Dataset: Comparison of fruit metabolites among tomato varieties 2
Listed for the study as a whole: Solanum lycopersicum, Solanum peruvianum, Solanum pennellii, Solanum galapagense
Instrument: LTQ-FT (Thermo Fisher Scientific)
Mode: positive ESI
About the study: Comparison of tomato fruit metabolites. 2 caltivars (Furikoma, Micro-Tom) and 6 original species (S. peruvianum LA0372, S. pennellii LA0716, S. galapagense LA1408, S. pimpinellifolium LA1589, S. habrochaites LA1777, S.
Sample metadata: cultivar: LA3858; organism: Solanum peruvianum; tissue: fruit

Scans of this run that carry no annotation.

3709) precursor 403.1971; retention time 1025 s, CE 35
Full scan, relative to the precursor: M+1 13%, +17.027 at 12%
[220.172,56]
[232.199,35]
[258.212,52]
[301.160,51]
[316.387,31]
[317.133,29]
[357.115,31]
[385.036,100]
[393.978,71]
[394.711,49]

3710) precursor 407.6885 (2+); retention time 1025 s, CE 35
[195.088,25]
[363.303,56]
[376.374,66]
[381.428,15]
[390.347,100]
[399.177,8]
[531.358,30]
[532.407,5]

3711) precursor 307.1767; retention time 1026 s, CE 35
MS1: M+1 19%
[114.150,20]
[177.085,17]
[247.223,12]
[248.247,5]
[265.170,4]
[290.133,100]

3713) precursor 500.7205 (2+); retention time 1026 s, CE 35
[376.369,6]
[427.783,14]
[436.280,100]
[463.386,34]
[725.267,11]

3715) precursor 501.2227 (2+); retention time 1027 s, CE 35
[428.019,15]
[436.365,100]
[437.326,5]
[463.220,17]
[463.843,10]
[725.344,6]

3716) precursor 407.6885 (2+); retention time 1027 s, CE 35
[195.004,16]
[222.091,4]
[363.308,67]
[376.316,90]
[381.348,16]
[390.315,100]
[399.192,8]
[531.273,24]
[532.437,6]

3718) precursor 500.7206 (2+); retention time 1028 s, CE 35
[376.199,5]
[427.728,12]
[436.329,100]
[463.360,28]
[725.251,7]

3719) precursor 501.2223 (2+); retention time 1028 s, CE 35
[427.686,9]
[436.343,100]
[437.266,6]
[463.399,22]
[725.258,6]

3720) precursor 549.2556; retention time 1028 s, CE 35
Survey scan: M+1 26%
[207.255,68]
[224.940,46]
[386.331,48]
[462.748,34]
[484.153,27]
[527.042,38]
[530.426,47]
[531.309,100]
[537.086,28]
[542.427,33]

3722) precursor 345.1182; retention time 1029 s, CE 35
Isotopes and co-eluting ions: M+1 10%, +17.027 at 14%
[197.218,21]
[253.259,15]
[274.032,22]
[299.015,62]
[308.249,20]
[309.099,61]
[321.803,21]
[327.128,46]
[328.287,30]
[335.864,100]

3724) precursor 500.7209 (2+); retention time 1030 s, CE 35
[376.160,4]
[427.714,13]
[436.281,100]
[463.332,32]
[725.253,5]

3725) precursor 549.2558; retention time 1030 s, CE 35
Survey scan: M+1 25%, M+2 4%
[207.188,54]
[225.056,43]
[386.825,46]
[452.076,48]
[462.656,32]
[499.724,34]
[527.518,34]
[530.132,42]
[531.238,100]
[542.600,36]

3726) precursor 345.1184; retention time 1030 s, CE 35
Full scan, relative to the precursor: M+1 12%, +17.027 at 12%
[214.005,26]
[274.158,26]
[282.277,28]
[308.266,19]
[323.838,22]
[326.338,39]
[327.265,55]
[331.954,25]
[332.995,19]
[336.172,100]

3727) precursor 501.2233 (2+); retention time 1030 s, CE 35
[376.466,6]
[427.704,12]
[428.386,6]
[436.185,100]
[436.852,51]
[463.203,27]
[463.860,13]
[725.285,5]

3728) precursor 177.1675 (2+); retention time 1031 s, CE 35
[151.106,15]
[168.678,100]
[203.262,23]

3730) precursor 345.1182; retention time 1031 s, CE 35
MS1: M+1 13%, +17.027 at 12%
[156.930,21]
[162.090,17]
[169.014,48]
[214.111,100]
[285.064,19]
[309.060,16]
[309.745,16]
[326.831,49]
[328.375,46]
[329.196,20]

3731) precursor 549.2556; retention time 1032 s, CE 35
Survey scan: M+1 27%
[207.127,90]
[368.866,66]
[399.157,52]
[416.989,78]
[418.040,43]
[469.289,46]
[510.927,100]
[522.719,57]
[530.311,75]
[531.190,83]

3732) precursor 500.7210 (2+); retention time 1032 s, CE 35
[376.224,5]
[427.836,14]
[436.316,100]
[463.359,27]
[725.301,5]

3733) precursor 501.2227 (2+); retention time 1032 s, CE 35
[427.916,14]
[436.381,100]
[437.295,4]
[463.262,18]
[463.864,10]

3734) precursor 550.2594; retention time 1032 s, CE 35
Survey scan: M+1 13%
[330.273,21]
[388.283,28]
[403.123,86]
[431.158,100]
[459.295,24]
[468.151,25]
[485.657,36]
[512.494,21]
[532.250,88]
[541.891,19]

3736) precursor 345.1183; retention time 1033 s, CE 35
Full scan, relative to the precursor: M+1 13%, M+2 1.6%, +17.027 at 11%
[169.155,47]
[214.173,100]
[220.108,16]
[242.207,15]
[249.110,15]
[273.089,17]
[285.116,27]
[300.815,24]
[327.209,86]
[328.163,69]

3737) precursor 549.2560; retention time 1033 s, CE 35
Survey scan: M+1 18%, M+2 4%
[330.288,21]
[386.839,24]
[399.067,69]
[417.317,32]
[418.340,23]
[473.370,21]
[512.220,23]
[513.265,34]
[530.326,49]
[531.315,100]

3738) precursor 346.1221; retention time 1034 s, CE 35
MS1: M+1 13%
[183.065,7]
[194.877,8]
[214.943,7]
[240.823,9]
[263.328,9]
[285.207,8]
[302.248,13]
[318.049,10]
[328.286,100]
[336.850,28]

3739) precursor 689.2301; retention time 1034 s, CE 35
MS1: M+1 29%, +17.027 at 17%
[476.363,33]
[584.044,49]
[592.206,30]
[596.512,40]
[618.216,20]
[648.409,24]
[661.195,39]
[671.242,100]
[672.653,30]
[674.896,19]

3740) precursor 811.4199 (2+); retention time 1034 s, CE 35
[666.227,12]
[680.225,50]
[680.995,16]
[722.910,16]
[736.714,100]
[737.416,39]
[788.544,21]
[793.677,12]
[1164.436,9]
[1165.549,21]

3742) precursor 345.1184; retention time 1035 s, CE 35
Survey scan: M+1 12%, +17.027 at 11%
[169.069,27]
[224.274,14]
[275.820,15]
[298.990,31]
[309.271,21]
[317.032,25]
[321.202,16]
[326.941,100]
[328.162,65]
[336.303,41]

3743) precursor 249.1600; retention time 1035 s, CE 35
[115.069,8]
[131.069,100]
[173.153,20]
[222.082,24]

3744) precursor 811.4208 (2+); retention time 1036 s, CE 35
[666.217,11]
[680.261,52]
[680.946,15]
[722.949,14]
[736.822,100]
[737.545,25]
[788.310,14]
[793.612,14]
[1165.444,17]
[1222.480,10]

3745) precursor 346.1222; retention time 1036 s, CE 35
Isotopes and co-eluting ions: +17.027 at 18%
[184.072,5]
[193.135,6]
[276.245,5]
[277.957,5]
[292.099,10]
[300.168,7]
[328.344,100]
[329.266,6]
[336.657,10]

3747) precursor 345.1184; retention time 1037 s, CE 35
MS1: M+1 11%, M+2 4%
[272.338,17]
[289.211,8]
[299.063,19]
[301.167,8]
[317.810,11]
[327.100,100]
[328.266,26]
[330.085,19]
[335.794,47]
[336.400,10]

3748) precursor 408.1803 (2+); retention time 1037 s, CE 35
[162.078,13]
[262.044,41]
[279.062,100]
[333.247,13]
[363.364,13]
[376.368,10]
[381.283,6]
[390.151,11]
[390.933,6]
[399.252,9]

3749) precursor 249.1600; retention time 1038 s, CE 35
[115.107,6]
[131.044,100]
[173.145,18]
[188.166,7]
[222.128,27]

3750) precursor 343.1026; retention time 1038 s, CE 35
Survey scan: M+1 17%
[181.108,35]
[275.051,33]
[297.054,55]
[298.178,85]
[321.163,23]
[325.219,100]
[326.346,34]
[327.141,16]
[328.725,33]
[333.662,75]

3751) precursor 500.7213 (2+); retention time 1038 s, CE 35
[376.383,4]
[427.672,14]
[436.327,100]
[463.382,36]

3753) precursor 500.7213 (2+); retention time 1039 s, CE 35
[376.319,6]
[427.647,14]
[436.315,100]
[463.348,30]

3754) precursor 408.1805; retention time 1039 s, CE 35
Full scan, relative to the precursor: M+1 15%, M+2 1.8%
[162.037,13]
[262.186,31]
[279.104,100]
[333.157,12]
[363.350,7]
[376.356,4]
[390.115,6]

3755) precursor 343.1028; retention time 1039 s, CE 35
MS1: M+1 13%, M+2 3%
[181.004,60]
[229.166,20]
[245.105,19]
[275.129,55]
[276.243,20]
[297.232,38]
[308.039,20]
[315.249,27]
[325.227,100]
[334.023,71]

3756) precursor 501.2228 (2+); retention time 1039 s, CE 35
[376.334,5]
[427.858,15]
[436.405,100]
[437.274,5]
[463.405,27]

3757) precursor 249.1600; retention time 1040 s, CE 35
[115.017,16]
[117.103,8]
[131.036,100]
[173.117,53]
[188.200,8]
[222.200,23]
[231.196,6]

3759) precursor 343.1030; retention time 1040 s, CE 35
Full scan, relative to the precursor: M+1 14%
[181.098,100]
[235.772,31]
[257.144,30]
[278.957,27]
[283.076,27]
[297.081,47]
[307.147,27]
[317.986,39]
[325.176,97]
[333.960,38]

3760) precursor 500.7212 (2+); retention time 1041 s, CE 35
[376.262,5]
[427.816,20]
[436.347,100]
[463.471,30]

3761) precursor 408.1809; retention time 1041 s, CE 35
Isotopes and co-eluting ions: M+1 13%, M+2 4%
[162.108,12]
[261.322,12]
[262.095,38]
[279.097,100]
[333.181,13]
[363.251,6]
[376.213,4]
[390.281,10]

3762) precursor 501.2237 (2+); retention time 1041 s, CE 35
[376.314,5]
[427.740,12]
[428.484,5]
[436.367,100]
[437.280,5]
[463.410,28]

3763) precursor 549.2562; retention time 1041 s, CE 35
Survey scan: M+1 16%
[207.187,52]
[373.111,41]
[387.029,41]
[453.403,20]
[513.288,23]
[527.374,28]
[530.573,46]
[531.178,100]
[536.820,33]
[540.016,24]

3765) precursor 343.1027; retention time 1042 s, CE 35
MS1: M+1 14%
[181.039,35]
[274.923,29]
[295.325,34]
[299.071,29]
[315.773,30]
[325.146,100]
[326.401,28]
[327.198,19]
[331.318,16]
[333.967,44]

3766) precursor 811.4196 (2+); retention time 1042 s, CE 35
[666.247,11]
[680.265,44]
[680.935,14]
[722.876,13]
[736.316,12]
[737.021,100]
[788.357,17]
[789.155,8]
[1165.457,16]
[1222.537,8]

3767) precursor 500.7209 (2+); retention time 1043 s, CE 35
[376.352,5]
[427.616,13]
[436.261,100]
[463.268,28]
[463.915,4]

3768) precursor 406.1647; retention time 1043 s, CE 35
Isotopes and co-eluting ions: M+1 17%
[259.124,100]
[388.116,4]

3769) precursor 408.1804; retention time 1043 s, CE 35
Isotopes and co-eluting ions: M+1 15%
[162.025,14]
[259.105,10]
[261.193,51]
[262.204,42]
[279.130,100]
[333.124,16]
[363.338,19]
[376.374,20]
[390.331,29]
[399.199,14]

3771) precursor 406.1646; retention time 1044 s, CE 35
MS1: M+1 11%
[259.110,100]

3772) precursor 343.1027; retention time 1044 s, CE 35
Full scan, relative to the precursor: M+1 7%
[181.089,66]
[274.946,41]
[297.114,46]
[298.250,16]
[301.352,23]
[305.206,18]
[307.144,18]
[321.076,21]
[325.033,78]
[333.924,100]

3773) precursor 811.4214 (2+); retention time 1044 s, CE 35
[666.132,13]
[680.203,47]
[680.918,22]
[722.781,15]
[736.750,100]
[737.491,36]
[788.500,21]
[793.644,11]
[1164.536,8]
[1165.521,17]

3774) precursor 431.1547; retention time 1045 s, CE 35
[163.115,38]
[239.099,47]
[243.124,77]
[247.168,34]
[255.166,47]
[261.257,61]
[356.040,37]
[413.121,100]
[414.247,48]
[421.920,64]

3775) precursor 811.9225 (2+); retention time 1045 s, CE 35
[666.994,11]
[680.504,61]
[681.437,14]
[723.509,14]
[736.697,38]
[737.462,100]
[789.034,18]
[794.139,12]
[1165.617,9]
[1166.544,12]

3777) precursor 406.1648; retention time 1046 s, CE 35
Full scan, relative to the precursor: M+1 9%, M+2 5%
[259.128,100]
[388.154,5]

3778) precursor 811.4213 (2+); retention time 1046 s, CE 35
[666.242,16]
[679.836,13]
[680.451,61]
[722.844,16]
[736.755,100]
[737.564,36]
[788.296,19]
[788.985,11]
[793.538,11]
[1165.604,20]

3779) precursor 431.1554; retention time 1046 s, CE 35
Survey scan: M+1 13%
[237.171,47]
[255.020,42]
[261.297,26]
[268.262,26]
[332.953,20]
[338.977,27]
[387.070,31]
[389.879,34]
[413.318,100]
[414.481,24]

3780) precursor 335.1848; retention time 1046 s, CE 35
[321.237,100]
[326.288,11]

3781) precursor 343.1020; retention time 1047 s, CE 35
[265.318,24]
[275.066,23]
[297.368,26]
[299.958,14]
[303.269,14]
[315.685,21]
[325.129,100]
[326.122,53]
[328.114,15]
[334.022,66]

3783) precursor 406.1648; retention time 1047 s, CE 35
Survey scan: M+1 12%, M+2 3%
[259.130,100]
[388.122,4]

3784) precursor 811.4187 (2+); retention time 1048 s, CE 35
[666.174,13]
[680.203,53]
[680.981,16]
[722.771,14]
[736.724,100]
[737.464,33]
[788.461,27]
[1164.664,12]
[1165.547,17]
[1222.505,8]

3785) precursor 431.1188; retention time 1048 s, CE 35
[162.988,27]
[237.215,100]
[254.954,33]
[273.971,24]
[311.378,28]
[370.280,44]
[395.244,26]
[409.794,43]
[413.409,67]
[421.879,37]

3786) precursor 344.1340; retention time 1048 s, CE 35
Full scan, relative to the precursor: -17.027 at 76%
[147.074,73]
[165.027,100]
[180.153,10]
[182.059,8]
[309.114,13]
[327.167,5]

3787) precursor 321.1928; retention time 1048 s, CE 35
[177.128,9]
[190.195,4]
[247.192,36]
[248.252,8]
[265.237,28]
[290.186,31]
[303.309,6]
[304.182,100]

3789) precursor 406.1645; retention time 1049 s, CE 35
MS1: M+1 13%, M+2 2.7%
[259.139,100]

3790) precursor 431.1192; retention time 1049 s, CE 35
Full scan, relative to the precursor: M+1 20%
[163.074,37]
[237.209,100]
[254.988,90]
[299.237,17]
[387.982,29]
[395.269,27]
[398.344,24]
[412.492,36]
[413.220,78]
[414.108,18]

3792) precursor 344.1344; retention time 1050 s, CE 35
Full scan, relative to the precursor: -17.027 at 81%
[147.084,74]
[165.062,100]
[180.144,11]
[182.048,8]
[308.920,16]

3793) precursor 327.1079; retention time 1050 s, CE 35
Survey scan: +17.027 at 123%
[165.011,7]
[175.074,20]
[214.851,15]
[251.029,100]
[281.005,8]
[283.184,17]
[284.048,47]
[291.177,14]
[309.247,63]
[318.065,20]

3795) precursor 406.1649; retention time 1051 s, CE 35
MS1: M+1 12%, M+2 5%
[259.149,100]
[388.212,4]

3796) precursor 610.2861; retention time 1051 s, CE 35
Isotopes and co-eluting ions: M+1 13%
[195.060,14]
[366.304,13]
[369.284,11]
[397.206,47]
[398.249,100]
[436.206,7]
[437.248,12]
[448.168,45]
[449.305,97]
[578.308,34]

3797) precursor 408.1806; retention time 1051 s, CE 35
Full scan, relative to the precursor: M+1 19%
[162.023,14]
[260.227,5]
[261.247,19]
[262.151,28]
[279.091,100]
[333.178,6]

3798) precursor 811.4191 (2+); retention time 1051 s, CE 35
[666.295,14]
[680.384,63]
[723.085,15]
[736.444,22]
[737.044,100]
[788.292,21]
[793.816,13]
[1164.505,8]
[1165.542,19]
[1222.545,9]

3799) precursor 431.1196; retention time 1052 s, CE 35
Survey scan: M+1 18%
[237.256,47]
[246.027,19]
[255.195,35]
[339.197,17]
[349.932,24]
[359.369,33]
[395.197,32]
[412.134,20]
[413.226,100]
[421.963,21]

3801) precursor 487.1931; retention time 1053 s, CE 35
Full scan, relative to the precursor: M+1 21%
[307.043,4]
[325.265,100]
[469.054,8]

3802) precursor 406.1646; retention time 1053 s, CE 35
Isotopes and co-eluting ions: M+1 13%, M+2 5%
[259.109,100]
[388.141,5]

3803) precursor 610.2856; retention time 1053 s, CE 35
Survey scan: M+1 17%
[195.158,16]
[196.202,9]
[366.249,13]
[369.254,9]
[397.257,44]
[398.222,100]
[437.272,10]
[448.196,43]
[449.204,85]
[578.256,33]

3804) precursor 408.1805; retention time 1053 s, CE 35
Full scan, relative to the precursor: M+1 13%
[162.055,12]
[260.101,5]
[261.159,17]
[262.119,28]
[279.114,100]
[333.200,7]
[390.129,4]

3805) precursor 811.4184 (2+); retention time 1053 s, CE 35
[666.198,15]
[680.172,50]
[680.932,18]
[722.785,15]
[736.780,100]
[737.482,32]
[788.465,22]
[793.733,10]
[1164.646,12]
[1165.528,16]

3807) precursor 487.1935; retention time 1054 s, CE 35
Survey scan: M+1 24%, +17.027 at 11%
[306.034,5]
[307.064,7]
[325.168,100]
[441.072,4]
[469.053,10]

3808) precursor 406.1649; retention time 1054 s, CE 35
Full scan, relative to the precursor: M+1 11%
[259.139,100]
[388.132,6]

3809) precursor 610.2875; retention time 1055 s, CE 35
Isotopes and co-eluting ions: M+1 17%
[195.080,16]
[236.179,9]
[366.301,11]
[369.260,11]
[397.224,45]
[398.220,94]
[437.201,13]
[448.197,43]
[449.173,100]
[578.178,36]

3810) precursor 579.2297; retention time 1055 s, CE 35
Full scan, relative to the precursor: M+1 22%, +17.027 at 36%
[195.106,13]
[335.366,9]
[367.280,100]
[397.246,5]
[456.835,6]
[547.360,33]
[549.619,45]
[560.963,11]
[569.755,15]
[570.593,6]

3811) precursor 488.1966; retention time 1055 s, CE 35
[288.058,28]
[306.113,63]
[325.259,12]
[326.141,18]
[341.286,20]
[402.219,13]
[439.008,14]
[442.079,26]
[445.072,100]
[470.237,69]

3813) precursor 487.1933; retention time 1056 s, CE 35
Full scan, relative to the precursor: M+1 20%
[271.162,6]
[288.017,10]
[289.121,14]
[306.117,21]
[307.167,21]
[325.144,100]
[440.963,14]
[468.564,5]
[469.204,19]

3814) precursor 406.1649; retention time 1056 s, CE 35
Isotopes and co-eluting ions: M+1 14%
[259.143,100]
[388.123,8]

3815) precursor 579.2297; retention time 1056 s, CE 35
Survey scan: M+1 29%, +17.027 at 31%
[195.099,14]
[335.343,15]
[367.218,100]
[397.243,8]
[547.260,30]
[549.500,32]
[556.778,8]
[561.232,17]
[569.630,19]
[570.350,12]

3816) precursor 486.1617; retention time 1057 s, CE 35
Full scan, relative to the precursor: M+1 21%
[144.017,13]
[270.146,18]
[288.127,69]
[306.052,100]
[324.235,4]
[432.039,5]
[450.091,4]
[468.000,40]

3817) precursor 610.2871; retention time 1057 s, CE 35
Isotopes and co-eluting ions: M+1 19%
[195.070,14]
[366.208,14]
[369.284,9]
[397.238,50]
[398.255,97]
[437.169,11]
[448.219,55]
[449.249,100]
[578.308,34]
[592.342,9]

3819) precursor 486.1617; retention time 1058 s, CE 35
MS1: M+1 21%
[144.088,11]
[270.238,19]
[288.081,59]
[306.096,100]
[431.958,5]
[468.103,35]

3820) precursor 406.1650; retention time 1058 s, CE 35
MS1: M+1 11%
[259.100,100]
[277.015,5]
[388.111,10]

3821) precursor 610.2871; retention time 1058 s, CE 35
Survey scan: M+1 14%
[195.050,16]
[369.245,10]
[397.262,47]
[398.256,100]
[436.189,9]
[437.221,11]
[448.242,51]
[449.228,99]
[578.258,37]
[592.415,16]

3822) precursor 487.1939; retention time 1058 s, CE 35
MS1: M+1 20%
[144.037,15]
[163.122,24]
[288.077,34]
[289.070,47]
[306.079,61]
[307.121,84]
[325.120,79]
[366.339,16]
[440.943,68]
[469.014,100]

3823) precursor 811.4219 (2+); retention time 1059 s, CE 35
[666.281,11]
[680.238,50]
[680.977,16]
[722.780,15]
[736.771,100]
[737.460,36]
[788.495,22]
[794.018,10]
[1164.533,11]
[1165.536,19]

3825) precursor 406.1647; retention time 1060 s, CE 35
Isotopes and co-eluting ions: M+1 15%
[259.162,100]
[277.016,7]
[388.143,12]

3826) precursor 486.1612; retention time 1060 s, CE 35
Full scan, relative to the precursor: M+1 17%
[144.021,9]
[270.142,15]
[288.047,59]
[306.060,100]
[324.192,7]
[432.170,6]
[450.125,4]
[468.010,42]

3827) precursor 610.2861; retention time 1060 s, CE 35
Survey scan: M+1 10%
[195.101,17]
[366.231,15]
[397.204,53]
[398.209,96]
[436.313,10]
[437.169,15]
[448.216,50]
[449.202,100]
[578.324,34]
[592.403,46]

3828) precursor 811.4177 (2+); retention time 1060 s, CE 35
[666.133,12]
[680.211,52]
[680.969,21]
[722.715,12]
[736.772,100]
[737.483,32]
[788.514,30]
[794.041,9]
[1066.508,9]
[1165.565,20]

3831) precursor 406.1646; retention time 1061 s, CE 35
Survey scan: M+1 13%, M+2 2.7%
[259.144,100]
[277.084,7]
[388.199,14]

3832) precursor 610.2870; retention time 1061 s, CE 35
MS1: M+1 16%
[195.137,17]
[366.266,13]
[397.259,55]
[398.268,94]
[430.427,14]
[437.250,11]
[448.249,65]
[449.260,100]
[578.253,42]
[592.377,82]

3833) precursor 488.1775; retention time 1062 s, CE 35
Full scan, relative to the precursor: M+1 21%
[144.154,13]
[270.088,17]
[288.039,63]
[306.014,100]
[470.199,7]

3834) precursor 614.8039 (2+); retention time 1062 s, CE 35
[177.217,22]
[421.678,22]
[449.183,100]
[450.193,31]
[452.034,31]
[567.507,39]
[596.379,98]
[700.009,31]
[725.903,23]
[737.714,31]

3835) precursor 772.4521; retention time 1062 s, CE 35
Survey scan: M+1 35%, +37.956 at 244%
[592.424,22]
[754.412,100]

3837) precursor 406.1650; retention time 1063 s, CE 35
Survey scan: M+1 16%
[259.122,100]
[277.083,7]
[388.112,13]

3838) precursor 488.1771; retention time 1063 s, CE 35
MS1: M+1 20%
[144.124,13]
[270.170,19]
[288.130,66]
[306.033,100]
[470.178,10]

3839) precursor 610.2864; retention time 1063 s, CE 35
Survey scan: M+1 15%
[195.096,13]
[366.212,11]
[369.225,11]
[397.229,48]
[398.251,100]
[430.397,12]
[448.242,51]
[449.227,100]
[578.369,32]
[592.313,68]

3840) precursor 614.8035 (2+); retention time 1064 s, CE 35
[449.307,100]
[452.133,41]
[525.267,25]
[549.904,39]
[556.850,27]
[565.976,28]
[571.742,34]
[596.183,54]
[597.317,62]
[713.985,33]

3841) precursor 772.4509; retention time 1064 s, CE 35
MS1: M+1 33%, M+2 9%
[592.441,22]
[754.406,100]

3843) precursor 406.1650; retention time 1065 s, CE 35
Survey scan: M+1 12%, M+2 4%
[259.145,100]
[277.095,7]
[388.152,13]

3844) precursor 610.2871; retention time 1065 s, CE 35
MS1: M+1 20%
[195.041,12]
[366.227,12]
[369.191,13]
[397.222,52]
[398.208,100]
[437.151,13]
[448.171,54]
[449.211,99]
[578.208,40]
[592.384,33]

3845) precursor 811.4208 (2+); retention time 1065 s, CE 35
[666.318,14]
[680.322,57]
[681.067,16]
[723.070,14]
[736.788,100]
[737.502,40]
[788.523,22]
[793.866,10]
[1165.484,19]
[1222.552,9]

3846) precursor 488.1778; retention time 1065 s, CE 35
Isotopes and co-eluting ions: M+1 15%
[144.051,15]
[162.090,4]
[270.135,21]
[288.097,72]
[306.065,100]
[367.300,6]
[399.015,5]
[445.035,15]
[462.960,4]
[470.259,18]

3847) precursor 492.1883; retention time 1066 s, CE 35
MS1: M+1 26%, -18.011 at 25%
[280.070,64]
[298.154,30]
[328.127,21]
[329.192,41]
[330.241,40]
[421.745,42]
[454.158,40]
[459.165,29]
[474.161,100]
[483.310,67]

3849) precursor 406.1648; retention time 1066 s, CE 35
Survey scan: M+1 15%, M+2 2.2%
[259.169,100]
[277.033,8]
[388.108,15]

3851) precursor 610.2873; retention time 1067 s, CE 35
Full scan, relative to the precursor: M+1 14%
[195.065,12]
[366.205,12]
[369.260,11]
[397.306,45]
[398.267,100]
[437.312,12]
[448.211,41]
[449.234,91]
[578.266,30]
[592.228,16]

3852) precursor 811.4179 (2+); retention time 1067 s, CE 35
[666.249,16]
[680.245,50]
[681.003,18]
[722.783,11]
[736.808,100]
[737.526,30]
[788.582,26]
[1164.543,10]
[1165.585,19]
[1222.566,9]

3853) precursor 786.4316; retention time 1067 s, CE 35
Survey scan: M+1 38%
[606.397,32]
[624.316,44]
[768.372,100]

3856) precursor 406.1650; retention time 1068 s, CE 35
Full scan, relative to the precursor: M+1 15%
[259.164,100]
[277.039,8]
[388.176,13]

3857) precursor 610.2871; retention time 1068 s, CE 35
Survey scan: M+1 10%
[195.137,12]
[366.262,15]
[369.258,10]
[397.240,43]
[398.235,100]
[437.265,10]
[448.169,44]
[449.218,96]
[578.207,38]
[592.270,11]
